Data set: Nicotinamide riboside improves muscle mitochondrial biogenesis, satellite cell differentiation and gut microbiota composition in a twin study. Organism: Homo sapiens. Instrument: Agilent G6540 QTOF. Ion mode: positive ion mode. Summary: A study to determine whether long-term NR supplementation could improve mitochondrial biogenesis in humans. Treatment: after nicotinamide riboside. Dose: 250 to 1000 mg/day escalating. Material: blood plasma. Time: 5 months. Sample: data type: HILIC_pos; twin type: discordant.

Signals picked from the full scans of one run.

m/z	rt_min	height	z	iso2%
266.222	8.31	4.8e2	-	-
333.299	8.32	4.2e2	-	-
218.981	8.33	8.9e2	-	-
237.232	8.33	7.0e2	-	-
707.487	8.33	5.2e2	-	-
271.914	8.34	4.4e2	-	-
538.536	8.34	3.9e2	-	-
165.111	8.35	5.2e2	-	-
413.263	8.35	4.8e2	-	-
168.015	8.36	5.5e2	-	-
136.931	8.36	5.2e2	-	-
316.321	8.36	4.5e2	-	-
149.024	8.37	9.9e2	-	-
239.080	8.37	5.4e2	-	-
208.133	8.38	7.5e2	-	-
395.357	8.38	5.2e2	-	-
168.123	8.38	5.2e2	-	-
398.376	8.39	4.3e2	-	-
239.151	8.39	4.3e2	-	-
378.980	8.40	1.5e3	-	-
503.958	8.41	9.2e2	-	-
336.325	8.41	7.5e2	-	-
308.295	8.42	4.7e2	-	-
222.114	8.44	1.1e3	-	-
537.533	8.44	5.6e2	1	-
122.054	8.45	1.1e3	-	-
210.161	8.45	5.4e2	-	-
125.070	8.45	4.5e2	-	-
385.352	8.45	3.9e2	-	-
288.290	8.47	1.2e3	-	-
226.158	8.47	5.0e2	-	-
225.130	8.47	4.7e2	-	-
135.052	8.47	4.5e2	-	-
177.957	8.48	1.0e3	-	-
227.173	8.48	7.2e2	-	-
225.133	8.48	5.2e2	-	-
111.056	8.48	4.8e2	-	-
312.362	8.49	5.0e2	-	-
419.315	8.49	4.4e2	-	-
537.538	8.50	7.8e2	-	-
